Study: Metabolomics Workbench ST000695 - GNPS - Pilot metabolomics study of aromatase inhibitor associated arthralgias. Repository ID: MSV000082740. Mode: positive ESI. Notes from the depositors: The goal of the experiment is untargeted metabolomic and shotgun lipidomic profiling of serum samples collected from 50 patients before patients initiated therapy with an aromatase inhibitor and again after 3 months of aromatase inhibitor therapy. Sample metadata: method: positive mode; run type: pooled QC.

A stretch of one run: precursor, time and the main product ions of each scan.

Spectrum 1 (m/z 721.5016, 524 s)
strong (>30%): 721.5001
medium (5-30%): 59.0634 580.5350
weak (<5%): 184.0668 577.6341 580.5590 645.6403 663.6500 703.4764

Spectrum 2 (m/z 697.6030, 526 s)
strong (>30%): 697.6025
medium (5-30%): 59.0627 369.3477 370.3572 618.6137
weak (<5%): 60.0612 176.1534 293.2062 294.2119 311.2245 311.2980 312.2968 411.3323 568.2992 580.5289 582.5348 582.5594 600.4463 600.4844 636.6282 680.5729 695.3762

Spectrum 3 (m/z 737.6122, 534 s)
strong (>30%): 737.6112
medium (5-30%): 59.0634 579.5284 620.6252 620.6469 632.6238 638.6439 702.5663 720.5228 720.5853
weak (<5%): 178.9998 180.0047 194.9952 264.2696 278.2737 283.2860 419.3353 431.2831 432.2639 432.2932 432.3123 638.6712 650.6302 669.2344 677.5754 679.5460 684.5642 696.3691 702.5363 702.5942 720.6124 720.6616

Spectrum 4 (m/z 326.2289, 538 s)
strong (>30%): 233.1934 251.2034 309.2273 326.2297
medium (5-30%): 59.0509 67.0565 79.0550 181.0125 183.1047 308.2227 309.2132 309.2727
weak (<5%): 59.0653 119.0829

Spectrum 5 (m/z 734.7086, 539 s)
strong (>30%): 437.3614 463.3745 491.4035 573.4856 672.6192 734.7123
medium (5-30%): 59.0628 184.0746 185.0729 369.3583 435.3340 439.3740 461.3416 489.3934 517.4179 517.4359 519.4427 545.4661 547.4758 551.5075 635.6644
weak (<5%): 127.1110 356.9817 547.4506 609.2376

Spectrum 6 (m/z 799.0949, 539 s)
strong (>30%): 217.0166 411.0441
medium (5-30%): 605.0629 605.0835 633.6293 799.1031
weak (<5%): 393.0349 587.0273 587.0707 651.6469 781.0798

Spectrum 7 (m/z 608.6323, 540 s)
strong (>30%): 590.6237 608.6266
medium (5-30%): 268.2991 340.3573
weak (<5%): 286.3081 369.3530 414.2552 591.5554

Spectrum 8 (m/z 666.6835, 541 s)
strong (>30%): 666.6812
medium (5-30%): 59.0631 631.5641 648.6232 648.6574
weak (<5%): 147.1177 264.2593 266.2763 268.2945 279.2903 298.3156 311.2603 311.2956 313.2749 337.2664 369.3510 370.3559 472.3403 607.5509 613.4092 631.6403 649.3163 649.3918 649.5447 664.5195

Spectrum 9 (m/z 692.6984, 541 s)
strong (>30%): 692.6959
medium (5-30%): 59.0636 634.6345 657.5654 674.6170
weak (<5%): 195.0361 339.2836 368.3934 393.3260 398.3282 593.5765 616.6537 632.5753 634.6606 657.5942 675.4365 675.5961

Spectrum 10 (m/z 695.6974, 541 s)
strong (>30%): 580.5351 632.6273 650.6390
medium (5-30%): 264.2681 282.2791 614.6107 660.5958 695.7004
weak (<5%): 252.2665 267.1859

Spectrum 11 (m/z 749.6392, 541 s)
strong (>30%): 632.6335 650.6334 749.6329
medium (5-30%): 59.0639 264.2691 432.3465
weak (<5%): 195.0395 282.2845 433.3603 602.6298 614.5947 614.6276

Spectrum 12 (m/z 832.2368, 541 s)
strong (>30%): 355.0695 832.2353
medium (5-30%): 221.0843 281.0511 429.0867 503.1058
weak (<5%): 147.0654 207.0317 266.9992 295.1026 299.0624 326.9650 341.0175 400.9829 415.0354 489.0506 577.1234 815.2048

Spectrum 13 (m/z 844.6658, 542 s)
strong (>30%): 195.0357 844.6716
medium (5-30%): 184.0732 786.5961
weak (<5%): 116.9678 632.6274

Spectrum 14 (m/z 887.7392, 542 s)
strong (>30%): 887.7397
medium (5-30%): 195.0362 237.0815 589.4778 590.4864 599.4956 600.5015 829.7090 852.6960 870.4312
weak (<5%): 184.0751 238.0881 253.0877 253.2162 254.0921 415.1518 550.4925 572.4667 574.4886 575.4919 576.5070 588.4926 591.5186 592.4967 596.4890 615.4960 616.5178 672.6243 725.7011 725.7271 788.6171 805.5753 829.6709 852.5837 866.7106 870.6972

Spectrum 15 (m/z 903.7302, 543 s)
strong (>30%): 709.3783 844.6161
medium (5-30%): 184.0740 195.0364 253.0890 693.3594 720.6425 886.7547
weak (<5%): 59.0635 185.0796 709.5317 709.5482 843.6340 868.7019

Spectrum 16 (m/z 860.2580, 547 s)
strong (>30%): 563.4640 860.2582
medium (5-30%): 195.0361 541.4113 561.4437 561.4611 565.4779 573.4921 575.4945 575.5204 587.4760 589.4831 601.5144 615.5010 843.7041
weak (<5%): 116.9670 184.0751 196.0361 217.0175 217.1973 285.2455 337.2809 547.4664 549.4800 563.5002 587.4542 589.4517 591.4856 615.4709 711.3790 783.5250 801.5309 801.6788 825.6880

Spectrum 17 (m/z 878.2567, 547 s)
strong (>30%): 184.0733 878.2637
medium (5-30%): 59.0621 647.5161 695.6326 818.5972 819.6109
weak (<5%): 549.4900 577.5073 819.6505 861.3594

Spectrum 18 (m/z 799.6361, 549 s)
strong (>30%): 184.0722 217.0180 411.0468
medium (5-30%): 195.0338 339.2883 412.0555 500.4776 605.0795 606.0647 740.4797 781.7214 782.5391 782.5939
weak (<5%): 59.0639 185.0744 218.0201 340.2918 575.4835 597.4912 739.5982

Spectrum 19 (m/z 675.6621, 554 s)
strong (>30%): 360.3518 640.6266
medium (5-30%): 675.6622
weak (<5%): 658.6364

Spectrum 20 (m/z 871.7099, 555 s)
strong (>30%): 871.7114
medium (5-30%): 184.0720 195.0352 813.6249 813.6689
weak (<5%): 59.0643 270.2812 554.4373 577.5194 615.4895 677.5184 680.6251 756.5078 809.5887 811.4310 811.4913 811.5605 812.5651 812.6074 813.5809 813.7061 836.6713 854.6154

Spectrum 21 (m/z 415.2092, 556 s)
strong (>30%): 415.2071
medium (5-30%): 119.0847 189.0181 221.0980
weak (<5%): 116.9692 195.0376 355.0911

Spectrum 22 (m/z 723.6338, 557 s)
strong (>30%): 723.6344
medium (5-30%): 59.0620 607.3830 642.6436 660.6732 663.4748 688.4935 706.4869
weak (<5%): 335.2184 564.5071 608.5766

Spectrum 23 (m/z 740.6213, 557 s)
strong (>30%): 740.6297
medium (5-30%): 460.3520 680.6147 681.6306 722.7043
weak (<5%): 82.9455 180.0741 310.3080 321.2633 338.3376 360.3486 369.3487 400.3307 465.3959 467.3484 467.3750 495.4482 509.4560 521.4459 551.5004 640.6140 681.5972 698.6310 704.6980 705.5192 722.6196 722.6414 722.7275 723.4485

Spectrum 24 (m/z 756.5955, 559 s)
strong (>30%): 696.5806 756.6030
medium (5-30%): 337.2384 355.2456
weak (<5%): 184.0682 397.2915 415.2975 416.3055 525.4739 640.6296 714.5880

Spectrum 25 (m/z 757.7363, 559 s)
strong (>30%): 100.1123 697.5864 757.7394
medium (5-30%): 184.0713 337.2429 338.2432
weak (<5%): 55.0641 83.0863 355.2567 356.2576 397.2940 398.2958 417.2973 524.4731 637.5356 696.5695 755.1771

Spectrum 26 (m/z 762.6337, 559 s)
strong (>30%): 680.6157 762.6439
medium (5-30%): 184.0734 465.3922 491.4046 519.4370 545.4533 573.4834
weak (<5%): 343.2628 463.3776 547.4688 575.5126 601.5160 702.5887 702.6127 745.6287

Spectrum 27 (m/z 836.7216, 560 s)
strong (>30%): 563.4635 836.7214
medium (5-30%): 523.4670 537.4474 549.4847 551.5010 565.4803 577.5151 591.4928 776.5742 819.6987
weak (<5%): 184.0712 313.2746 339.2797 465.3869 491.4101 515.4162 517.4260 535.4266 539.4056 541.4269 543.4521 575.4988 593.5195 597.4860 599.4914 623.4968 625.5245 649.5364 680.6259 716.5470 776.6280 777.6009 801.6514 819.6487 833.9493

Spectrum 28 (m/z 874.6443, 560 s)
strong (>30%): 217.0175 680.6181 874.6444

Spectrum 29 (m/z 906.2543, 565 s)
strong (>30%): 906.2538
medium (5-30%): 341.0173 355.0689 429.0872
weak (<5%): 147.0655 207.0311 221.0834 266.9977 281.0501 295.1014 299.0602 359.0288 369.1194 400.9839 415.0352 489.0522 503.1055 577.1243 651.1426 889.2288

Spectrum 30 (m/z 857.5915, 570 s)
strong (>30%): 195.0361 857.5933
medium (5-30%): 184.0754 663.5676 762.5076 774.5410 792.5448 804.5704 840.6986
weak (<5%): 59.0628 116.9696 134.9749 185.0789 544.4385 546.4494 546.4722 572.4786 573.4869 574.4844 601.5192 762.4686 773.5503 792.5770 797.4497 797.5363 797.5601 810.5463 822.5946 839.7589 840.6558

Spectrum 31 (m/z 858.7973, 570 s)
strong (>30%): 547.4705 549.4846
medium (5-30%): 184.0728 195.0362 573.4805 575.5020 599.5008 841.6848
weak (<5%): 313.2729 337.2773 561.4524 571.4689 585.4504 601.5147 613.4788 627.5392

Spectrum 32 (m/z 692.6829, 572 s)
strong (>30%): 674.6757 692.6835
medium (5-30%): 264.2632 278.2801 292.2936 656.6606 657.4042
weak (<5%): 264.2753 282.2742 282.2901 310.3087 411.3547 644.6726 675.4494

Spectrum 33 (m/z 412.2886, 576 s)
strong (>30%): 195.0374 217.0192 218.0217 395.2622 412.2841
medium (5-30%): 59.0516 59.0641 87.0433 116.9688 151.0291 175.1365 196.0408 232.9853 274.9403 292.9515 293.0078 310.9794 311.0137 352.0454 367.2632 394.2640 395.2289 395.3885
weak (<5%): 100.1182 206.8924 294.0008

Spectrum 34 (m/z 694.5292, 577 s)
strong (>30%): 579.5314
medium (5-30%): 676.6882 694.5369
weak (<5%): 407.2401 677.4944

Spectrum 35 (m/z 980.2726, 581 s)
strong (>30%): 980.2692
medium (5-30%): 281.0499 341.0163 355.0685 429.0860 503.1040
weak (<5%): 147.0661 207.0307 221.0838 266.9963 295.1014 299.0605 326.9667 359.0278 369.1193 400.9825 415.0341 474.9982 489.0521 725.1581 963.2426 977.1238

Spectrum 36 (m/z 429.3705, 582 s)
strong (>30%): 429.3688
medium (5-30%): 163.1080 165.0912 195.0340 371.0546 399.2621
weak (<5%): 59.0626 69.0691 71.0882 116.9725 129.0683 135.0779 139.0757 151.1464 177.0904 179.0989 189.1287 191.1070 201.1305 203.1470 205.1224 219.1328 233.1588 247.1749 289.2241 317.2496 341.0179 345.2780 359.2969 383.3226 383.3369 411.3544

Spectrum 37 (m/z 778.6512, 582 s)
strong (>30%): 481.4244 507.4379 522.5219 561.4865 743.6133
medium (5-30%): 221.0463 237.0396 461.2960 473.3270 479.4070 491.3310 491.4069 493.4213 505.4225 519.4242 519.4429 521.4524 533.4523 535.4698 547.4709 550.5480 575.4993 589.5169 725.5986 731.5743 737.4045 760.7341 760.7570 761.6141 761.6545
weak (<5%): 193.0154 489.3176 536.5369 563.4973 603.5295 603.5388

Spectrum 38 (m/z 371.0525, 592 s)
strong (>30%): 116.9692 195.0361 371.0558
medium (5-30%): 59.0645 129.0510 310.9981 329.0064 353.0341
weak (<5%): 114.9551 118.9815 252.9464 268.9442 268.9639

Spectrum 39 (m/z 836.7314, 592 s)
strong (>30%): 577.5161 836.7229
medium (5-30%): 523.4666 549.4836 551.5009 605.5422
weak (<5%): 59.0624 184.0736 313.2665 545.4587 563.4664 565.4975 575.4948 579.5281 819.6992 819.7271

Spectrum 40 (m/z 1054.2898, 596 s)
strong (>30%): 1054.2877
medium (5-30%): 281.0501 355.0690 429.0871 503.1050
weak (<5%): 147.0654 207.0320 221.0839 266.9986 295.1028 299.0611 341.0168 369.1206 415.0349 489.0518 577.1223 1037.2606
